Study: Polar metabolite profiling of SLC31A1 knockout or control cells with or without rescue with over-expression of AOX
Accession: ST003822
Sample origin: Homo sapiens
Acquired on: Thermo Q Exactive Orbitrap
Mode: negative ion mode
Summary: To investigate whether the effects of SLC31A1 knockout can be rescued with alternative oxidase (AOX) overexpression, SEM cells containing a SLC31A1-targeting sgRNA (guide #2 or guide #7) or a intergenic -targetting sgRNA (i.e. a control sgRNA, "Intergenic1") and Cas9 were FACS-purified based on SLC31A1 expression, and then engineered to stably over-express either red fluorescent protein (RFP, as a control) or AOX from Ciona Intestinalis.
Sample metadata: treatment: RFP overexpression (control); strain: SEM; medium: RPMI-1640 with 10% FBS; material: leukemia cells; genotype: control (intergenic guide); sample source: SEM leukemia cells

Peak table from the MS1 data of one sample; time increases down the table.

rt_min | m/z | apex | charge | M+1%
11.58 | 357.047 | 8.7e4 | - | -
11.58 | 139.994 | 7.6e4 | - | -
11.58 | 164.035 | 7.0e4 | - | -
11.58 | 406.045 | 6.8e4 | - | -
11.60 | 617.157 | 2.2e5 | 1 | 19
11.60 | 363.094 | 1.8e5 | 1 | 24
11.60 | 185.112 | 1.1e5 | - | -
11.60 | 452.082 | 7.9e4 | - | -
11.60 | 204.023 | 7.5e4 | - | -
11.62 | 611.150 | 1.6e5 | 1 | 22
11.63 | 78.959 | 9.2e4 | - | -
11.65 | 425.095 | 4.0e5 | - | -
11.65 | 611.113 | 9.4e4 | - | -
11.65 | 186.005 | 3.7e5 | - | -
11.65 | 154.003 | 2.1e5 | - | -
11.65 | 272.041 | 9.6e4 | - | -
11.65 | 306.998 | 9.2e4 | - | -
11.65 | 128.007 | 6.7e4 | - | -
11.68 | 142.015 | 2.2e5 | - | -
11.68 | 328.980 | 8.2e4 | - | -
11.68 | 171.030 | 7.5e4 | - | -
11.70 | 96.960 | 1.6e6 | - | -
11.70 | 293.052 | 4.6e5 | - | -
11.70 | 379.033 | 3.8e5 | - | -
11.70 | 257.982 | 3.5e5 | - | -
11.70 | 197.977 | 3.0e5 | - | -
11.70 | 423.023 | 2.8e5 | - | -
11.70 | 265.020 | 2.7e5 | - | -
11.70 | 308.979 | 2.4e5 | - | -
11.70 | 393.049 | 2.2e5 | - | -
11.70 | 177.029 | 2.1e5 | - | -
11.70 | 273.006 | 1.8e5 | - | -
11.70 | 155.018 | 1.3e5 | - | -
11.70 | 320.063 | 1.3e5 | - | -
11.70 | 118.942 | 1.2e5 | - | -
11.70 | 228.997 | 1.2e5 | - | -
11.70 | 135.057 | 1.2e5 | - | -
11.70 | 378.037 | 1.1e5 | - | -
11.70 | 353.054 | 1.1e5 | - | -
11.70 | 459.079 | 1.1e5 | - | -
11.70 | 304.982 | 9.2e4 | - | -
11.70 | 308.073 | 8.2e4 | - | -
11.70 | 291.017 | 8.1e4 | - | -
11.70 | 261.073 | 7.2e4 | - | -
11.70 | 208.019 | 7.1e4 | - | -
11.70 | 383.066 | 7.1e4 | - | -
11.70 | 392.055 | 6.7e4 | - | -
11.73 | 75.009 | 7.1e5 | - | -
11.73 | 217.036 | 5.5e5 | - | -
11.73 | 139.004 | 9.8e4 | - | -
11.73 | 174.041 | 8.8e4 | - | -
11.73 | 169.008 | 8.3e4 | - | -
11.73 | 216.910 | 8.2e4 | - | -
11.73 | 123.056 | 7.2e4 | - | -
11.75 | 513.091 | 5.9e5 | 1 | 18
11.75 | 512.095 | 1.7e5 | - | -
11.75 | 511.075 | 1.6e5 | - | -
11.76 | 124.017 | 4.2e5 | - | -
11.76 | 449.076 | 3.1e5 | - | -
11.76 | 365.037 | 2.8e5 | 1 | 14
11.76 | 231.015 | 2.4e5 | - | -
11.76 | 350.042 | 2.3e5 | - | -
11.76 | 123.009 | 2.2e5 | - | -
11.76 | 78.959 | 1.3e5 | - | -
11.76 | 553.106 | 9.4e4 | - | -
11.76 | 444.022 | 9.0e4 | - | -
11.76 | 98.956 | 7.0e4 | - | -
11.78 | 482.962 | 4.7e5 | - | -
11.78 | 213.982 | 1.4e6 | 1 | 9
11.78 | 125.025 | 3.7e5 | - | -
11.78 | 71.014 | 2.3e5 | - | -
11.78 | 248.974 | 2.1e5 | - | -
11.78 | 233.031 | 2.0e5 | - | -
11.78 | 504.931 | 1.8e5 | - | -
11.78 | 362.052 | 1.2e5 | - | -
11.78 | 379.070 | 1.1e5 | - | -
11.78 | 448.079 | 1.0e5 | - | -
11.78 | 463.987 | 9.6e4 | 1 | 45
11.78 | 143.035 | 9.5e4 | - | -
11.78 | 289.057 | 9.2e4 | - | -
11.78 | 170.010 | 8.3e4 | - | -
11.78 | 180.990 | 7.1e4 | - | -
11.78 | 142.051 | 6.6e4 | - | -
11.80 | 351.038 | 9.1e5 | 1 | 14
11.80 | 439.054 | 4.7e5 | 1 | 17
11.80 | 438.058 | 1.2e5 | - | -
11.81 | 153.991 | 4.6e5 | - | -
11.81 | 197.910 | 3.1e5 | - | -
11.81 | 318.047 | 2.9e5 | - | -
11.81 | 347.026 | 2.1e5 | 1 | 17
11.81 | 261.025 | 2.0e5 | - | -
11.81 | 201.982 | 1.7e5 | - | -
11.81 | 237.025 | 1.7e5 | - | -
11.81 | 115.040 | 1.5e5 | - | -
11.81 | 229.036 | 1.2e5 | - | -
11.81 | 211.002 | 1.2e5 | - | -
11.83 | 244.046 | 4.8e5 | 1 | 16
11.83 | 154.994 | 2.7e5 | - | -
11.83 | 351.058 | 2.1e5 | 1 | 22
11.83 | 100.988 | 1.5e5 | - | -
11.83 | 365.073 | 1.4e5 | - | -
11.83 | 347.063 | 1.3e5 | - | -
11.83 | 290.968 | 1.3e5 | - | -
11.83 | 463.074 | 1.1e5 | 1 | 48
11.83 | 84.009 | 9.0e4 | - | -
11.83 | 467.068 | 9.0e4 | - | -
11.83 | 430.006 | 7.9e4 | - | -
11.83 | 239.060 | 7.7e4 | - | -
11.86 | 135.986 | 9.9e5 | - | -
11.86 | 198.060 | 5.8e5 | - | -
11.86 | 219.969 | 2.9e5 | - | -
11.86 | 251.962 | 1.9e5 | - | -
11.86 | 294.994 | 1.6e5 | - | -
11.86 | 215.020 | 1.4e5 | - | -
11.86 | 390.037 | 1.3e5 | - | -
11.86 | 124.987 | 1.2e5 | - | -
11.86 | 458.903 | 1.1e5 | - | -
11.86 | 460.901 | 8.1e4 | - | -
11.86 | 397.064 | 7.4e4 | - | -
11.88 | 136.994 | 1.6e6 | - | -
11.88 | 197.994 | 1.5e6 | - | -
11.88 | 197.977 | 1.4e6 | - | -
11.88 | 151.994 | 9.7e5 | - | -
11.88 | 110.991 | 9.0e5 | - | -
11.88 | 153.990 | 8.3e5 | - | -
11.88 | 108.992 | 7.5e5 | - | -
11.88 | 125.007 | 7.1e5 | - | -
11.88 | 124.994 | 5.8e5 | - | -
11.88 | 212.990 | 3.1e5 | - | -
11.88 | 168.984 | 2.8e5 | - | -
11.88 | 98.490 | 2.7e5 | - | -
11.88 | 96.004 | 2.1e5 | - | -
11.88 | 390.982 | 1.6e5 | - | -
11.88 | 153.985 | 1.4e5 | - | -
11.88 | 126.986 | 1.4e5 | - | -
11.88 | 379.053 | 1.3e5 | - | -
11.88 | 129.092 | 1.1e5 | - | -
11.88 | 309.965 | 1.1e5 | - | -
11.88 | 300.036 | 1.0e5 | - | -
11.88 | 517.085 | 9.1e4 | - | -
11.88 | 340.061 | 9.0e4 | - | -
11.88 | 281.051 | 8.4e4 | - | -
11.88 | 413.094 | 8.0e4 | - | -
11.90 | 503.982 | 1.1e5 | 1 | 53
11.91 | 219.176 | 3.0e5 | - | -
11.91 | 71.014 | 2.0e5 | - | -
11.91 | 167.989 | 1.9e5 | - | -
11.91 | 229.959 | 1.7e5 | - | -
11.91 | 471.100 | 1.5e5 | - | -
11.91 | 72.993 | 1.2e5 | - | -
11.91 | 236.998 | 1.1e5 | - | -
11.91 | 521.116 | 1.1e5 | - | -
11.91 | 419.085 | 9.8e4 | - | -
11.91 | 87.045 | 9.6e4 | - | -
11.91 | 226.036 | 8.9e4 | - | -
11.91 | 483.080 | 8.8e4 | - | -
11.91 | 344.979 | 8.5e4 | - | -
11.91 | 135.945 | 8.3e4 | - | -
11.91 | 494.085 | 8.1e4 | - | -
11.91 | 336.064 | 7.4e4 | - | -
11.91 | 539.070 | 7.3e4 | - | -
11.91 | 256.046 | 7.3e4 | - | -
11.93 | 197.996 | 1.5e6 | - | -
11.93 | 138.986 | 9.9e5 | - | -
11.93 | 421.063 | 4.3e5 | 1 | 23
11.93 | 364.992 | 4.3e5 | 1 | 15
11.93 | 107.991 | 3.9e5 | - | -
11.93 | 350.975 | 3.6e5 | - | -
11.93 | 172.958 | 2.7e5 | - | -
11.93 | 136.033 | 2.6e5 | - | -
11.93 | 139.994 | 2.5e5 | - | -
11.93 | 161.036 | 1.8e5 | - | -
11.93 | 119.035 | 1.7e5 | - | -
11.93 | 199.171 | 1.6e5 | - | -
11.93 | 114.020 | 1.6e5 | - | -
11.93 | 276.988 | 1.2e5 | - | -
11.93 | 150.002 | 1.2e5 | - | -
11.93 | 260.993 | 1.0e5 | - | -
11.93 | 135.057 | 1.0e5 | - | -
11.93 | 185.987 | 8.5e4 | - | -
11.93 | 418.963 | 8.3e4 | - | -
11.93 | 101.061 | 8.3e4 | - | -
11.93 | 483.965 | 7.1e4 | - | -
11.93 | 241.217 | 6.9e4 | - | -
11.93 | 228.014 | 6.8e4 | - | -
11.96 | 154.004 | 7.2e5 | - | -
11.96 | 137.036 | 1.8e5 | - | -
11.96 | 164.018 | 1.4e5 | - | -
11.96 | 583.117 | 1.4e5 | 1 | 40
11.96 | 599.112 | 1.2e5 | - | -
11.96 | 200.994 | 1.2e5 | - | -
11.96 | 227.021 | 1.1e5 | - | -
11.96 | 129.056 | 1.1e5 | - | -
11.96 | 197.957 | 9.7e4 | - | -
11.96 | 497.079 | 8.2e4 | - | -
11.96 | 489.089 | 8.1e4 | - | -
11.96 | 275.014 | 8.1e4 | - | -
11.96 | 408.087 | 7.5e4 | - | -
11.98 | 197.978 | 1.1e6 | - | -
11.98 | 197.914 | 5.7e5 | - | -
